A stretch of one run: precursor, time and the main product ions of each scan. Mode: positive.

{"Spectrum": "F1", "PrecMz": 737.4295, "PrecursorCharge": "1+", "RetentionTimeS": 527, "Mz": [737.4332,679.4185,621.4117,303.3365,246.0907,483.7765,396.8218], "RelativeIntensity": [100.0,26.7,15.6,11.0,6.8,6.6,6.3]}

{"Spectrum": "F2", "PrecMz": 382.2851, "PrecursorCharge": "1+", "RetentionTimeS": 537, "Mz": [74.0970,224.1434,57.0705,303.3425,179.1177,156.0934,59.0500,138.8996,232.2097,51.0012], "RelativeIntensity": [100.0,11.8,11.5,10.2,7.9,7.7,7.5,5.1,4.9,4.8]}

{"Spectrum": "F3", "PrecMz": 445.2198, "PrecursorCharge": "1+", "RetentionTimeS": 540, "Mz": [445.2184,273.1671,219.1916,219.2163,303.3389,135.0801,110.9594], "RelativeIntensity": [100.0,15.9,12.6,10.0,7.5,5.2,4.9]}

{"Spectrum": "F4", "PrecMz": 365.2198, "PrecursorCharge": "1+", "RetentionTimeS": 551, "Mz": [365.2191,221.0140,88.0395,109.0653,133.0610,303.3359,168.0647,186.0523,81.0708], "RelativeIntensity": [100.0,15.5,8.5,8.3,6.6,6.6,6.4,5.4,5.2]}

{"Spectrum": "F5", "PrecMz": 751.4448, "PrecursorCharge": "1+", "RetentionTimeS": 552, "Mz": [751.4498,679.4225,621.4177,693.4425,162.9124,225.8462,404.2336,447.2512,304.9125,260.0663], "RelativeIntensity": [100.0,63.1,46.5,12.3,5.3,4.8,4.7,4.5,4.3,4.1]}

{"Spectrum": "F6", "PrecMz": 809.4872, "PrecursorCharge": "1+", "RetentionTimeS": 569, "Mz": [809.4900,737.4637,679.4628,751.4709,234.1319,90.9568,136.1584,416.0514,775.7117,131.0885], "RelativeIntensity": [100.0,48.6,42.2,8.9,6.0,5.9,5.1,5.1,4.7,4.7]}

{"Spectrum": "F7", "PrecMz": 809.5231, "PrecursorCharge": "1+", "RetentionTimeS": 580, "Mz": [809.5298,737.5017,218.9777,198.3745,185.3828,57.6456,137.5728,143.3746,68.5159], "RelativeIntensity": [100.0,92.6,21.4,5.6,5.0,4.9,4.8,4.7,4.0]}

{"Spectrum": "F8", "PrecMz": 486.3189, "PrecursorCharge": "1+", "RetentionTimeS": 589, "Mz": [115.0755,74.0970,57.0705,303.3300,89.0602,372.7314,168.1295,79.0631,229.7424,282.7566], "RelativeIntensity": [100.0,97.3,10.7,6.4,4.8,3.9,3.9,3.9,3.8,3.4]}

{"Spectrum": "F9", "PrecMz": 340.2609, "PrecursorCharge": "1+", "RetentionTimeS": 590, "Mz": [74.0970,98.9847,220.0900,220.1124,57.0705,165.9607,125.9699,174.9298,95.0502,158.0137], "RelativeIntensity": [100.0,41.0,12.4,10.0,9.2,5.8,5.3,5.3,5.2,5.0]}

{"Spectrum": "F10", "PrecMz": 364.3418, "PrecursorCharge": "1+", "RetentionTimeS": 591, "Mz": [74.0970,217.2513,57.0706,303.3241,217.2260,360.4134,106.8837,335.2584,141.1813,170.9889], "RelativeIntensity": [100.0,24.8,10.5,10.1,8.8,5.6,5.5,5.1,5.0,4.9]}

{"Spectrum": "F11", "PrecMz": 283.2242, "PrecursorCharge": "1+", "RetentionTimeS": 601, "Mz": [283.2271,217.8317,268.9785,95.0859,81.0704,217.8569,109.1015,121.1012,57.0708,107.0851], "RelativeIntensity": [100.0,15.8,13.1,12.2,10.7,9.4,8.4,7.5,6.6,5.8]}

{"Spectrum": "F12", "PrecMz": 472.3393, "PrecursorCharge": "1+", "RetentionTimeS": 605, "Mz": [74.0970,57.0706,199.0730,101.0964,299.1615,55.0550,83.0862,218.0695,143.0105,98.9846], "RelativeIntensity": [100.0,43.0,40.1,26.1,22.0,11.7,11.5,8.1,6.7,4.6]}

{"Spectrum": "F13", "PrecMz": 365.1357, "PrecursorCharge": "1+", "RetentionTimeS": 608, "Mz": [365.1359,220.7770,220.7543,264.8864], "RelativeIntensity": [100.0,13.1,6.0,4.4]}

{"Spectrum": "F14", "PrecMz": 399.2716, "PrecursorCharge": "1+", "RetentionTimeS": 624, "Mz": [217.7460,341.2654,57.0706,303.3304,375.8343,64.9631], "RelativeIntensity": [100.0,51.5,34.8,25.8,16.1,15.9]}

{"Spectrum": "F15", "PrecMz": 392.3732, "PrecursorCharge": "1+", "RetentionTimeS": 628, "Mz": [74.0970,57.0705,303.3483,303.3145,129.9873,89.0596,341.2901,114.0855,121.0023,136.0472], "RelativeIntensity": [100.0,16.2,9.5,8.7,7.1,5.3,4.9,4.6,4.2,4.1]}

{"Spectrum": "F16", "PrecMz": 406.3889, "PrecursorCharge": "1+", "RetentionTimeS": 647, "Mz": [74.0970,219.1161,57.0705,219.1413,368.4365,58.9266], "RelativeIntensity": [100.0,13.6,11.5,6.6,5.6,4.1]}

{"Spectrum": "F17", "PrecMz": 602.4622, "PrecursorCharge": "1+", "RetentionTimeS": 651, "Mz": [74.0970,57.0706,303.3274,263.1841,160.0214,298.8640,168.8960,377.8583,102.9939], "RelativeIntensity": [100.0,11.5,5.4,3.7,3.6,3.5,3.4,3.2,3.1]}

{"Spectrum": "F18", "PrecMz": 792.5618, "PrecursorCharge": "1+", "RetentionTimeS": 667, "Mz": [74.0970,217.9493,57.0705,217.9242,344.1225,229.1754,411.6669,119.0480,482.9156], "RelativeIntensity": [100.0,20.5,18.2,8.4,6.2,6.0,5.9,5.8,5.8]}

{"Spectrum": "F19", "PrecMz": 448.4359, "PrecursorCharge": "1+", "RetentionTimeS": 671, "Mz": [74.0970,57.0707,303.3142,303.3478,401.0656,329.9618,81.0380], "RelativeIntensity": [100.0,10.4,7.7,7.5,6.7,6.6,6.0]}

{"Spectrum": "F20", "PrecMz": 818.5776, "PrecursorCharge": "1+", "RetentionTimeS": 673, "Mz": [74.0970,57.0705,220.0309,77.9499,525.8361,701.8796], "RelativeIntensity": [100.0,17.0,15.3,5.3,5.1,5.0]}

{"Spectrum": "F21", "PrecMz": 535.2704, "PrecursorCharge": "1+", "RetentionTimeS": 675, "Mz": [535.2700,507.2733,435.2510,447.2148,434.2433,411.1833,114.0666,101.0952,165.8773,469.6670], "RelativeIntensity": [100.0,11.3,11.1,9.6,6.6,5.6,5.4,5.4,5.2,5.1]}

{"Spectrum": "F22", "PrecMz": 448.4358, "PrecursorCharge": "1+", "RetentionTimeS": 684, "Mz": [74.0970,218.1406,57.0705,436.1786,109.8748,343.2997,61.9132], "RelativeIntensity": [100.0,21.8,10.3,4.1,4.0,3.9,3.8]}

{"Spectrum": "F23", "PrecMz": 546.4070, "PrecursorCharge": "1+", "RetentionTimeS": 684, "Mz": [74.0970,361.1912,305.1306,57.0705,179.1726], "RelativeIntensity": [100.0,17.4,11.2,9.8,5.3]}

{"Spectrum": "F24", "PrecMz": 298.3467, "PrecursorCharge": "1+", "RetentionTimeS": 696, "Mz": [298.3464,74.0970,217.3462,217.3728,158.2552,142.6345,57.7509,128.1359], "RelativeIntensity": [100.0,15.2,13.0,11.0,4.5,4.0,3.6,3.4]}

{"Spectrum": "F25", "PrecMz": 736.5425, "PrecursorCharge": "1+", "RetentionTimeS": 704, "Mz": [74.0970,218.1731,57.0705,495.2671,383.1413,457.2469,596.3018,88.0879], "RelativeIntensity": [100.0,17.8,13.5,8.4,5.0,4.4,3.8,3.3]}

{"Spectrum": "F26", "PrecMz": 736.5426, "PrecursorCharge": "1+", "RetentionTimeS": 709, "Mz": [74.0970,57.0706,495.2667,439.2037,551.3284,383.1408,607.3915,218.1865], "RelativeIntensity": [100.0,13.5,10.2,6.7,5.1,3.8,3.4,2.8]}

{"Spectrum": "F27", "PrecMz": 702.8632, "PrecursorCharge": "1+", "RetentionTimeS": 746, "Mz": [226.9515,90.9771,158.9639,59.0498,253.1448,76.0661,103.0161], "RelativeIntensity": [100.0,61.5,59.2,6.4,6.1,5.3,5.0]}

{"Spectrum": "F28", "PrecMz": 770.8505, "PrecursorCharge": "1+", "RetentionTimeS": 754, "Mz": [226.9513,90.9771,158.9643,362.9249,253.9328,134.8706,584.5930,102.0210,103.0220], "RelativeIntensity": [100.0,77.5,69.9,9.6,6.8,6.2,5.8,5.6,5.6]}

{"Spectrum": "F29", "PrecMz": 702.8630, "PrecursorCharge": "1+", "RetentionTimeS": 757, "Mz": [226.9514,158.9640,90.9771,573.7303,118.9253,305.3246,133.1675,126.8606,51.9042,95.9577], "RelativeIntensity": [100.0,71.0,59.3,5.2,5.1,4.8,4.8,4.5,4.3,4.3]}

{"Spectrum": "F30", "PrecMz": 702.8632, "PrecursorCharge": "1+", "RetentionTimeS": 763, "Mz": [226.9516,158.9644,90.9772,226.9274,368.7974,82.0528,629.1879,491.3314,109.9292,153.0579], "RelativeIntensity": [100.0,86.2,85.7,6.3,4.9,4.8,4.8,4.8,4.4,4.1]}

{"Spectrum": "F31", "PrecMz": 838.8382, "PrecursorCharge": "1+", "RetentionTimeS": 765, "Mz": [226.9516,158.9637,90.9772,362.9267,430.9067,611.2646,345.7951,627.9041,237.9638,521.1917], "RelativeIntensity": [100.0,47.5,39.3,22.9,7.3,7.0,6.9,6.6,6.5,6.4]}

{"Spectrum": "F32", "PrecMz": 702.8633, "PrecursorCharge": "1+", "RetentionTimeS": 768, "Mz": [226.9513,90.9771,158.9643,217.8488,217.8744,226.9269,303.3348,362.9247,104.9566,150.0282], "RelativeIntensity": [100.0,70.0,65.1,20.0,7.5,7.4,5.1,4.6,4.2,4.1]}

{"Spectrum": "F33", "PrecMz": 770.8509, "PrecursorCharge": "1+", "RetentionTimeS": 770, "Mz": [226.9514,90.9771,158.9640,362.9247,189.9881,623.2356], "RelativeIntensity": [100.0,60.5,58.4,6.5,4.6,4.0]}

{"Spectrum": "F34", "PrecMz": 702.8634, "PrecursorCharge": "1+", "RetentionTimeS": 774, "Mz": [226.9514,90.9772,158.9642,294.9383,303.3454,563.1279,60.9288], "RelativeIntensity": [100.0,70.3,65.4,4.6,3.5,3.4,3.1]}

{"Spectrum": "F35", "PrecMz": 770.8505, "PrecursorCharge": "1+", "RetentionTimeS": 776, "Mz": [226.9514,158.9641,90.9772,362.9263,303.3436,226.9269,294.9399,236.2766], "RelativeIntensity": [100.0,60.9,53.9,11.2,10.6,6.6,4.6,4.4]}

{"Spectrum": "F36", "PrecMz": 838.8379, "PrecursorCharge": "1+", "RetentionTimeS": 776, "Mz": [226.9514,158.9638,90.9771,362.9263,220.0054,219.9832,294.9393,430.9128,247.2139], "RelativeIntensity": [100.0,55.0,39.4,17.1,14.8,10.7,5.9,5.6,4.8]}

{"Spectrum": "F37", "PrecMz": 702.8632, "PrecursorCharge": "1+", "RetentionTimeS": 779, "Mz": [226.9513,90.9771,158.9640,362.9270,303.3333,141.1004,216.0311,507.4671,641.2580,190.9556], "RelativeIntensity": [100.0,78.3,70.6,6.4,3.0,3.0,2.9,2.9,2.8,2.8]}

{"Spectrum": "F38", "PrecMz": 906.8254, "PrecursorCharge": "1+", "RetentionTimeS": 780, "Mz": [226.9513,90.9771,158.9640,362.9251,430.9128,577.4359,303.3254,824.0817,294.9365,861.2548], "RelativeIntensity": [100.0,51.9,48.3,10.9,8.4,7.6,7.5,7.5,7.0,6.4]}

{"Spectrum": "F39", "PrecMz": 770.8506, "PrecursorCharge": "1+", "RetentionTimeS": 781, "Mz": [226.9514,90.9771,158.9640,362.9255,303.3471,303.3133,385.9877,648.2200,217.0307], "RelativeIntensity": [100.0,58.5,52.0,8.8,6.7,4.4,3.6,3.5,3.0]}

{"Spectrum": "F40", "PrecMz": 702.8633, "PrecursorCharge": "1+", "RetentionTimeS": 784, "Mz": [226.9514,90.9771,158.9641,362.9241,303.3475,303.3143,89.9244,176.0603,396.9083,294.9383], "RelativeIntensity": [100.0,70.0,69.9,5.5,4.6,3.7,2.8,2.8,2.6,2.4]}

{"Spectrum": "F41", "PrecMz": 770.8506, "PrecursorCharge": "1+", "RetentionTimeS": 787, "Mz": [226.9516,90.9772,158.9641,362.9242,303.3416,226.9272,465.4236,688.7919,209.0508,198.9930], "RelativeIntensity": [100.0,61.3,56.0,9.1,8.3,6.3,3.1,2.9,2.8,2.7]}

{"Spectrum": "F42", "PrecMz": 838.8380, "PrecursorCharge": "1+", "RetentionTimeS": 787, "Mz": [226.9514,90.9771,158.9643,362.9248,226.9272,430.9130,223.7913,294.9373,291.8567], "RelativeIntensity": [100.0,49.1,38.9,16.6,6.6,4.9,4.3,4.1,3.4]}

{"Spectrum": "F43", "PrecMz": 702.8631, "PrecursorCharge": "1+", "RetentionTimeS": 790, "Mz": [226.9515,90.9771,158.9642,362.9223,303.3300,294.9401,284.7560,72.0021,226.9733], "RelativeIntensity": [100.0,59.8,55.6,4.5,3.9,3.7,2.9,2.2,2.1]}

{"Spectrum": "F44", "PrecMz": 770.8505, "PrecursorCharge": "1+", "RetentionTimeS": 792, "Mz": [226.9515,158.9641,90.9771,362.9256,303.3433,166.1753,447.1347,531.9651,565.3841,164.1962], "RelativeIntensity": [100.0,58.3,58.0,9.0,4.6,4.2,3.9,3.4,3.3,3.1]}

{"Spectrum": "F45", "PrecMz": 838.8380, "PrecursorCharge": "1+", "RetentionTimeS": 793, "Mz": [226.9516,158.9639,90.9772,362.9256,430.9127,223.7834,493.6856,389.6613,138.0184,107.9385], "RelativeIntensity": [100.0,50.6,49.4,17.3,6.3,5.0,4.5,4.3,4.0,3.8]}

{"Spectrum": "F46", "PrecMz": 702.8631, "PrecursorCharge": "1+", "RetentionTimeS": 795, "Mz": [226.9514,90.9771,158.9642,362.9215,294.9369,413.1254,312.8055], "RelativeIntensity": [100.0,60.8,52.4,3.4,2.7,2.7,2.4]}

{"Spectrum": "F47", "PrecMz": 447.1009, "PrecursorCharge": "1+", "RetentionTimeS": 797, "Mz": [311.1262,142.9385,90.9772,114.9934,77.0088,76.0303,51.8986], "RelativeIntensity": [100.0,34.2,12.0,5.8,5.6,5.5,4.8]}

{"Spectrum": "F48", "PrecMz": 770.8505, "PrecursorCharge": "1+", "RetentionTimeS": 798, "Mz": [226.9514,90.9770,158.9641,362.9249,226.9272,303.3286,225.0138,152.8364,404.0539], "RelativeIntensity": [100.0,59.8,51.4,8.7,6.4,5.1,3.8,3.3,3.1]}

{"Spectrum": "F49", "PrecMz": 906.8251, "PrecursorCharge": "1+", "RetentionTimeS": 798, "Mz": [226.9518,158.9642,90.9770,362.9246,260.2297,294.9394,456.5173,773.4503,166.1241], "RelativeIntensity": [100.0,46.6,43.8,19.0,6.8,6.4,6.2,5.9,5.6]}

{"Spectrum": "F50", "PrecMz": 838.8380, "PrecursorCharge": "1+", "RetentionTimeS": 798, "Mz": [226.9515,90.9771,158.9642,362.9272,303.3337,430.9120,294.9391,365.1674,228.7756,523.2836], "RelativeIntensity": [100.0,58.1,52.4,20.8,12.3,9.0,5.8,5.2,4.9,4.8]}

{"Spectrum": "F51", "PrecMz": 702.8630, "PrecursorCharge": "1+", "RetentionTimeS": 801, "Mz": [226.9514,90.9771,158.9640,226.9274,303.3195,362.9242,298.3086,223.9166,294.9355,58.0363], "RelativeIntensity": [100.0,74.7,67.0,5.6,5.3,5.1,2.9,2.8,2.7,2.7]}

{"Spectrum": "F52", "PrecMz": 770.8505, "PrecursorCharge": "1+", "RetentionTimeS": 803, "Mz": [226.9513,90.9771,158.9639,362.9275,303.3297,241.3029,317.2765,85.8997,422.1055,630.4681], "RelativeIntensity": [100.0,71.3,57.0,10.9,7.0,4.5,4.3,4.2,4.2,3.8]}

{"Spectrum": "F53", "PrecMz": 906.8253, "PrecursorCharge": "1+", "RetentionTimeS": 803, "Mz": [226.9515,158.9642,90.9771,218.0384,362.9258,303.3310,430.9140,625.1331,68.8840], "RelativeIntensity": [100.0,45.8,37.8,27.1,17.7,11.1,10.3,5.5,5.2]}

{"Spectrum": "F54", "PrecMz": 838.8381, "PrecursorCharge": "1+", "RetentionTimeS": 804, "Mz": [226.9515,158.9639,90.9771,362.9246,223.7908,129.0763,474.0853], "RelativeIntensity": [100.0,50.2,48.8,17.9,6.2,4.5,4.4]}

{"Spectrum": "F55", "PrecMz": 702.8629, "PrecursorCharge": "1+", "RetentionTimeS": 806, "Mz": [226.9513,90.9771,158.9641,217.8611,362.9248,303.3345,217.8356,593.4151], "RelativeIntensity": [100.0,64.9,57.1,11.7,6.0,5.4,3.2,2.4]}

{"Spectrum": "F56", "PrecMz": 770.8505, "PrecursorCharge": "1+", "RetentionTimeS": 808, "Mz": [226.9513,90.9771,158.9640,362.9246,303.3204,127.0753,102.9094,138.9345,328.8715,554.0566], "RelativeIntensity": [100.0,54.7,51.2,10.1,6.4,3.7,3.4,3.1,3.0,2.9]}

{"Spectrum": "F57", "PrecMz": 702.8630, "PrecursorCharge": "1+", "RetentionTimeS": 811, "Mz": [226.9514,90.9771,158.9641,226.9770,362.9281,259.0776,294.9385,51.0638,308.3640,85.9056], "RelativeIntensity": [100.0,63.0,60.4,5.3,4.1,2.7,2.7,2.6,2.6,2.3]}

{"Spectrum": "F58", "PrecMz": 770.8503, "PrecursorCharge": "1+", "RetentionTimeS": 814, "Mz": [226.9513,90.9771,158.9642,362.9261,294.9395,718.4566,179.0262], "RelativeIntensity": [100.0,59.0,58.3,10.9,5.6,3.8,3.5]}

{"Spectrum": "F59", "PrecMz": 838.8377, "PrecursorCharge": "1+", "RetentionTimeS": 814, "Mz": [226.9514,90.9771,158.9637,362.9279,303.3340,430.9098,294.9378,523.7390,358.9315,487.7552], "RelativeIntensity": [100.0,42.5,33.3,18.0,11.2,7.0,4.8,4.0,3.7,3.7]}

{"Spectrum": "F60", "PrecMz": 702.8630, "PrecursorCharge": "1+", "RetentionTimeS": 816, "Mz": [226.9514,90.9771,158.9641,362.9270,303.3202,226.9737,481.5121], "RelativeIntensity": [100.0,71.9,59.6,6.1,6.1,2.5,2.3]}

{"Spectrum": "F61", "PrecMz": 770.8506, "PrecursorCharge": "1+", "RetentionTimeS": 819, "Mz": [226.9516,90.9772,158.9642,362.9241,226.9274,303.3363,672.3485,178.0931], "RelativeIntensity": [100.0,62.2,54.7,7.5,6.3,5.5,3.4,3.2]}

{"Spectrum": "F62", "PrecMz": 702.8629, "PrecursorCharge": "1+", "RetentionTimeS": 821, "Mz": [226.9514,90.9771,158.9641,303.3344,226.9769,362.9255,121.9451,544.8729,450.2892,68.0906], "RelativeIntensity": [100.0,86.7,72.3,4.9,4.9,4.6,3.0,2.6,2.3,2.3]}

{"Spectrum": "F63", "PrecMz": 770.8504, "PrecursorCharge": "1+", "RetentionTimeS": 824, "Mz": [226.9512,158.9639,90.9771,362.9249,303.3229,226.9271,294.9373,408.7306,125.8575,237.2163], "RelativeIntensity": [100.0,57.5,56.2,14.5,10.3,6.5,5.5,3.7,3.2,2.9]}

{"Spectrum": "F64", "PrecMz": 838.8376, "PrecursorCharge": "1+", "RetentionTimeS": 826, "Mz": [226.9513,90.9770,158.9638,362.9248,303.3336,294.9394,85.9381,201.8630,191.0029], "RelativeIntensity": [100.0,48.4,46.1,19.2,14.9,7.2,4.8,4.5,4.3]}

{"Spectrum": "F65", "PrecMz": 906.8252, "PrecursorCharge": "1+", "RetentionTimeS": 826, "Mz": [226.9512,158.9640,90.9772,217.8770,362.9261,303.3208,430.9136], "RelativeIntensity": [100.0,46.8,42.7,28.6,16.9,9.2,5.9]}

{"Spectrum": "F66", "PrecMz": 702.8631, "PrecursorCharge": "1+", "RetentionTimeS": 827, "Mz": [226.9513,90.9771,158.9639,362.9241,225.0900,88.1190,78.9513], "RelativeIntensity": [100.0,64.2,58.2,6.1,3.9,2.5,2.4]}

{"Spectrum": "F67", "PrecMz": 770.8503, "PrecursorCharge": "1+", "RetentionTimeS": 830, "Mz": [226.9512,90.9771,158.9642,362.9246,303.3348,344.4078,612.4908,509.2580,163.7944,67.0284], "RelativeIntensity": [100.0,78.6,68.1,12.2,6.7,3.9,3.6,3.6,3.4,3.4]}

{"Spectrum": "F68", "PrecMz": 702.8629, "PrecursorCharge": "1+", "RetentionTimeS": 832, "Mz": [226.9512,90.9771,158.9641,226.9272,362.9258,80.8848,74.0272,76.9443,87.9556,143.8887], "RelativeIntensity": [100.0,77.7,69.9,6.7,3.6,3.5,3.3,3.2,3.1,3.0]}

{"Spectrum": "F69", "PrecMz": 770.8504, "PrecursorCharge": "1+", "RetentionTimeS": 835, "Mz": [226.9511,90.9770,158.9640,362.9251,303.3345,467.9526,62.0768,73.0221], "RelativeIntensity": [100.0,74.0,56.6,8.8,7.3,3.4,3.2,3.1]}

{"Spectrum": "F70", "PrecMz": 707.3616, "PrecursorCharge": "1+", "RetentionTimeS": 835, "Mz": [707.3614,587.4123,217.0484,303.3369,142.9394,255.9546,542.0606,407.8572,372.8830,325.3597], "RelativeIntensity": [100.0,25.5,19.0,5.8,3.3,2.9,2.9,2.8,2.7,2.5]}

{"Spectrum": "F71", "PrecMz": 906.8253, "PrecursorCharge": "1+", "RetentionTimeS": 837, "Mz": [226.9515,90.9771,158.9641,362.9265,430.9138,217.1372,294.9395,839.4288], "RelativeIntensity": [100.0,36.7,34.1,28.0,10.2,6.8,6.3,3.6]}

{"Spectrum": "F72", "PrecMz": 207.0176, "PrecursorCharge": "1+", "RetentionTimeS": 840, "Mz": [115.9643,133.9747,184.0015,116.9724,156.9904,165.9911,142.9755,165.1140], "RelativeIntensity": [100.0,39.4,11.1,9.4,5.9,3.2,2.8,2.1]}

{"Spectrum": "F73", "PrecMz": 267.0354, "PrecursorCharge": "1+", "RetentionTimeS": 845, "Mz": [91.0580,73.0474,229.0016,249.0527,252.9829,267.0333,159.0198,69.9926,211.0274], "RelativeIntensity": [100.0,98.3,38.9,31.0,29.7,18.7,13.7,12.0,10.8]}

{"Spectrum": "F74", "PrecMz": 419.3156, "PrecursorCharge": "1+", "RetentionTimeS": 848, "Mz": [71.0862,149.0234,57.0705,85.1018,372.2982,214.2640,93.0302], "RelativeIntensity": [100.0,66.1,44.6,42.3,5.5,5.2,5.0]}

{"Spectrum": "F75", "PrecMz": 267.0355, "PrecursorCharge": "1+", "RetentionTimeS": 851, "Mz": [73.0475,91.0579,229.0020,252.9838,267.0355,265.0203,227.0225,251.0044,249.0504,247.0128], "RelativeIntensity": [100.0,88.9,30.9,23.6,17.3,16.2,10.1,6.9,6.6,5.9]}

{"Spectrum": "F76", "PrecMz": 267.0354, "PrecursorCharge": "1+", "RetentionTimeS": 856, "Mz": [91.0579,73.0474,229.0017,252.9838,267.0347,265.0206,249.0525,227.0208,211.0270,251.0038], "RelativeIntensity": [100.0,86.5,31.3,29.0,18.9,17.8,9.0,8.9,6.4,5.9]}

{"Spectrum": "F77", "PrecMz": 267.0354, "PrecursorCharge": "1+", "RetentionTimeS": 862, "Mz": [91.0578,73.0474,229.0019,252.9830,265.0190,267.0344,227.0225,249.0526,247.0122,211.0266], "RelativeIntensity": [100.0,95.6,33.6,22.5,22.1,18.1,8.1,6.6,6.1,5.4]}

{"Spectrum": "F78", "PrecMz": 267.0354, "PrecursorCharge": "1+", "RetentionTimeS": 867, "Mz": [73.0474,91.0578,229.0011,252.9828,265.0182,267.0338,251.0042,249.0528,227.0213,247.0128], "RelativeIntensity": [100.0,97.8,36.2,22.1,19.2,16.6,9.6,9.4,9.2,6.7]}

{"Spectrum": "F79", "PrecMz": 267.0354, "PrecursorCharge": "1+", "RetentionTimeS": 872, "Mz": [91.0579,73.0474,229.0012,252.9832,267.0335,265.0182,227.0219,249.0519,247.0116,250.9686], "RelativeIntensity": [100.0,93.7,40.8,25.1,21.4,19.9,14.2,8.6,7.6,5.0]}

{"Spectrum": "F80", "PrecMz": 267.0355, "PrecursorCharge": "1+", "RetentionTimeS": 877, "Mz": [91.0579,73.0474,229.0013,252.9830,265.0194,267.0349,227.0225,249.0526,251.0046,225.0446], "RelativeIntensity": [100.0,97.9,41.6,32.3,16.4,15.5,12.1,9.3,8.1,6.1]}

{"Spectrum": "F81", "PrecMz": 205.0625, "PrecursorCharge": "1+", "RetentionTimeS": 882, "Mz": [205.0625,55.0186,187.0520,111.0209,159.0567,149.0364,133.0414,167.0556,188.1188,109.0759], "RelativeIntensity": [100.0,64.5,57.6,8.7,5.5,4.5,4.4,3.6,1.8,1.8]}

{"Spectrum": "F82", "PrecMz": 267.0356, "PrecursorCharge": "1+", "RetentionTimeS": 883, "Mz": [73.0475,91.0578,229.0016,252.9836,265.0194,267.0348,227.0220,249.0528,223.9090,211.0267], "RelativeIntensity": [100.0,98.6,31.6,23.5,20.0,18.5,10.5,9.9,6.8,6.0]}

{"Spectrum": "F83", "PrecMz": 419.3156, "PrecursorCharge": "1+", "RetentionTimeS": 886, "Mz": [71.0862,149.0237,57.0706,85.1018,69.0180,132.9199,66.0058,69.9751], "RelativeIntensity": [100.0,81.4,46.5,42.4,6.1,5.9,5.8,5.2]}

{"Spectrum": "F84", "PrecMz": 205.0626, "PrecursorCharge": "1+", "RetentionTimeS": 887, "Mz": [205.0627,55.0186,187.0520,111.0210,159.0569,149.0365,133.0417,167.0547,177.0900,67.0546], "RelativeIntensity": [100.0,68.3,62.0,6.9,6.7,5.3,3.4,2.3,1.8,1.8]}

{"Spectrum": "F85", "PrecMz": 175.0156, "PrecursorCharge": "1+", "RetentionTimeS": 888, "Mz": [55.0185,175.0155,148.0865,135.0792,134.0710,147.0206,83.0498,72.0813,151.9386,126.0196], "RelativeIntensity": [100.0,34.4,7.4,6.3,5.5,3.6,3.5,3.5,2.2,2.1]}

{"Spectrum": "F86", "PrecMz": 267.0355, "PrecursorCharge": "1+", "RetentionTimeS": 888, "Mz": [91.0579,73.0474,229.0016,252.9826,265.0192,267.0347,249.0524,227.0221,251.0033,223.9062], "RelativeIntensity": [100.0,90.6,34.3,20.6,20.1,19.3,12.8,11.3,8.5,7.9]}

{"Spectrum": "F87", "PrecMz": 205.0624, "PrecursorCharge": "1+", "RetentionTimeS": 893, "Mz": [205.0626,55.0186,187.0519,111.0210,159.0565,149.0363,133.0411,167.0562,177.1256], "RelativeIntensity": [100.0,66.4,53.5,6.7,5.8,5.0,3.7,3.0,1.4]}

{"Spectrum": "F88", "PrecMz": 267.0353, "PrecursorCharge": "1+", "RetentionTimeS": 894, "Mz": [91.0578,73.0474,229.0012,252.9831,267.0338,265.0193,227.0230,247.0115,225.0426,211.0269], "RelativeIntensity": [100.0,94.6,33.0,24.7,18.1,17.4,15.9,7.1,6.8,6.4]}

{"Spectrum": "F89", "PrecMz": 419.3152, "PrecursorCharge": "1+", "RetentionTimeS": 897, "Mz": [71.0861,149.0234,85.1016,57.0706,190.8645,112.1189,303.3421,116.0592], "RelativeIntensity": [100.0,81.2,51.1,50.6,7.1,5.8,5.6,5.3]}

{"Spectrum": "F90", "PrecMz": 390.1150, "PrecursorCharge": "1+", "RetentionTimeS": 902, "Mz": [283.0304,285.0463,218.8112,301.0413,266.9984,282.9977,269.0128,89.9409,230.1649,73.0471], "RelativeIntensity": [100.0,55.9,17.4,9.4,8.8,7.4,5.8,4.2,4.2,4.2]}

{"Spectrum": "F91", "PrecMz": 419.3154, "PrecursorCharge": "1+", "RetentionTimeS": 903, "Mz": [71.0861,149.0233,57.0705,85.1018,303.3393], "RelativeIntensity": [100.0,85.8,49.5,42.7,8.5]}

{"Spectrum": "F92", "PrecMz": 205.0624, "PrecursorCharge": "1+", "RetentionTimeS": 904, "Mz": [205.0626,55.0186,187.0519,111.0211,159.0573,167.0558,149.0356,133.0414,121.0416,105.0107], "RelativeIntensity": [100.0,68.5,54.5,6.9,5.8,4.7,4.6,3.6,2.1,1.7]}

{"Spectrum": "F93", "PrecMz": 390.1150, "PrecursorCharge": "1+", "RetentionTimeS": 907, "Mz": [283.0304,285.0461,218.8119,301.0403,266.9998,218.7902,269.0154,267.0350,285.0118,175.9960], "RelativeIntensity": [100.0,61.6,14.3,8.4,6.5,5.7,5.2,4.8,4.7,3.8]}

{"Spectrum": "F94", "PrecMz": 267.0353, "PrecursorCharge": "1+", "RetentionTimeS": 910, "Mz": [91.0578,73.0474,229.0013,252.9834,265.0196,267.0339,227.0222,251.0051,247.0126,211.0279], "RelativeIntensity": [100.0,91.5,36.8,28.7,19.7,17.3,11.7,7.4,6.3,6.0]}

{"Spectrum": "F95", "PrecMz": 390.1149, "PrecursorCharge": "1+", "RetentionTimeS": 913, "Mz": [283.0302,285.0459,218.7970,301.0406,266.9979,218.8228,285.0116,269.0144,303.3238,371.8481], "RelativeIntensity": [100.0,58.3,11.7,8.4,6.9,6.0,5.5,5.1,3.6,3.5]}

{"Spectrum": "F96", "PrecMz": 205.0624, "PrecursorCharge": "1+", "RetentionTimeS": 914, "Mz": [205.0624,55.0186,187.0518,111.0209,159.0573,149.0357,167.0554,133.0415,105.0102,67.0548], "RelativeIntensity": [100.0,70.7,59.4,9.1,6.5,5.0,4.2,3.7,2.1,1.8]}

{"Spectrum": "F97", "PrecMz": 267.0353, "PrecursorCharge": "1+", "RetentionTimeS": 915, "Mz": [73.0474,91.0578,229.0017,252.9829,267.0349,265.0193,227.0220,251.0048,247.0120,225.0424], "RelativeIntensity": [100.0,94.4,32.0,27.1,19.5,19.3,11.6,7.0,6.8,6.4]}

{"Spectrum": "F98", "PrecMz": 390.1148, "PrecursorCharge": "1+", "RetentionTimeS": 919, "Mz": [283.0303,285.0457,218.8191,266.9994,301.0403,267.0348,285.0112,196.8038,269.0125,84.0541], "RelativeIntensity": [100.0,58.2,12.9,8.4,7.5,5.5,5.5,3.6,3.5,3.0]}

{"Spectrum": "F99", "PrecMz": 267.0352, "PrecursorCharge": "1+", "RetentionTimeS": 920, "Mz": [91.0578,73.0474,229.0013,252.9834,267.0348,265.0185,227.0224,247.0123,211.0280,251.0050], "RelativeIntensity": [100.0,97.5,39.0,29.1,22.9,18.0,11.3,8.9,7.2,6.9]}

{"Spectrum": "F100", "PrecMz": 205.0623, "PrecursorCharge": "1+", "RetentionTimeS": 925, "Mz": [205.0624,55.0185,187.0518,111.0208,159.0571,149.0353,133.0414,167.0557,105.0101,121.0414], "RelativeIntensity": [100.0,62.8,55.4,8.0,5.9,4.5,3.5,3.2,1.4,1.4]}

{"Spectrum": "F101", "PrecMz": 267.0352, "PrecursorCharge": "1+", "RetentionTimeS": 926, "Mz": [91.0578,73.0474,229.0012,252.9830,265.0194,267.0341,227.0219,251.0042,247.0126,225.0434], "RelativeIntensity": [100.0,89.2,37.0,27.6,25.1,20.0,9.4,5.8,5.7,5.0]}

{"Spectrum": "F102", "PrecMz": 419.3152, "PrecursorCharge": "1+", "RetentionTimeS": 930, "Mz": [71.0861,149.0234,57.0706,85.1019,239.0285,59.9414,119.0631,116.9879], "RelativeIntensity": [100.0,69.5,51.9,36.4,6.7,5.7,5.5,5.1]}

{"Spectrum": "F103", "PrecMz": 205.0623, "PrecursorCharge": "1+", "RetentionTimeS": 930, "Mz": [205.0624,55.0185,187.0518,111.0208,159.0569,149.0355,133.0411,167.0557,105.0103], "RelativeIntensity": [100.0,69.3,57.5,7.6,6.1,5.0,2.7,2.7,1.7]}

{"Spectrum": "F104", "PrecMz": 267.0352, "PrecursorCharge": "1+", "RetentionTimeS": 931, "Mz": [91.0578,73.0474,229.0014,252.9829,267.0344,265.0199,227.0232,247.0126,225.0431,211.0274], "RelativeIntensity": [100.0,94.8,37.3,27.4,22.2,19.0,9.6,8.0,6.8,6.4]}

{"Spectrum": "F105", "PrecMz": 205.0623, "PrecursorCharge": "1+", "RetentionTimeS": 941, "Mz": [205.0625,55.0186,187.0519,111.0209,159.0570,149.0359,133.0419,167.0557,105.0101,67.0547], "RelativeIntensity": [100.0,63.1,57.6,7.8,6.2,5.6,3.3,2.4,1.5,1.3]}

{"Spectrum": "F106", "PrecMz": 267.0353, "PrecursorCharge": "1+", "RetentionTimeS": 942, "Mz": [91.0579,73.0474,229.0013,252.9830,265.0191,267.0345,227.0219,247.0124,211.0282,225.0432], "RelativeIntensity": [100.0,95.7,34.7,25.4,20.8,17.3,9.0,7.1,5.8,4.8]}

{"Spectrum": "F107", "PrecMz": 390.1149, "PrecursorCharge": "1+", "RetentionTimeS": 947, "Mz": [283.0301,285.0455,266.9994,285.0108,269.0141,301.0400,282.9935,267.0339,303.3239,118.9685], "RelativeIntensity": [100.0,57.8,7.8,6.5,5.6,4.8,3.8,3.5,3.4,3.2]}

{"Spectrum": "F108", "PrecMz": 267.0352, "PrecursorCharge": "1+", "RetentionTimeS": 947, "Mz": [73.0474,91.0578,229.0013,252.9830,265.0200,267.0333,227.0211,251.0033,225.0425,247.0105], "RelativeIntensity": [100.0,95.9,34.4,26.6,19.5,19.2,13.6,7.0,5.5,5.3]}

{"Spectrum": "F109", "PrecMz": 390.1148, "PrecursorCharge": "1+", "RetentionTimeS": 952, "Mz": [283.0301,285.0458,301.0406,269.0147,285.0112,267.0001,267.0327,163.0590], "RelativeIntensity": [100.0,65.5,10.0,7.6,6.2,5.6,3.9,2.7]}

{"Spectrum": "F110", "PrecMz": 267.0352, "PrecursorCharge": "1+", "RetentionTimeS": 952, "Mz": [91.0578,73.0474,229.0017,252.9832,267.0353,265.0196,227.0215,247.0121,251.0058,211.0274], "RelativeIntensity": [100.0,96.0,39.5,27.3,20.7,19.3,11.4,7.2,6.5,5.8]}

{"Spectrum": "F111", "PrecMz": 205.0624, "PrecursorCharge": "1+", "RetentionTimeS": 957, "Mz": [205.0625,55.0186,187.0519,111.0209,159.0570,149.0357,133.0414,167.0556], "RelativeIntensity": [100.0,64.7,54.0,7.5,5.4,5.0,3.2,1.8]}

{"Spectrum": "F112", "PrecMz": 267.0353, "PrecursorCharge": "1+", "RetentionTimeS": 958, "Mz": [91.0579,73.0474,229.0015,252.9832,265.0195,267.0344,227.0216,218.2675,247.0125,225.0435], "RelativeIntensity": [100.0,97.2,34.4,25.1,21.6,19.1,11.3,9.2,7.3,6.9]}

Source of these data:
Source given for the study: environmental samples
MS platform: Q Exactive HF
Preparation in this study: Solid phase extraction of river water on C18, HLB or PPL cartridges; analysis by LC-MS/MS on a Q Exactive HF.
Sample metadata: material: river water dissolved organic matter; extract: HLB solid phase extraction
Study: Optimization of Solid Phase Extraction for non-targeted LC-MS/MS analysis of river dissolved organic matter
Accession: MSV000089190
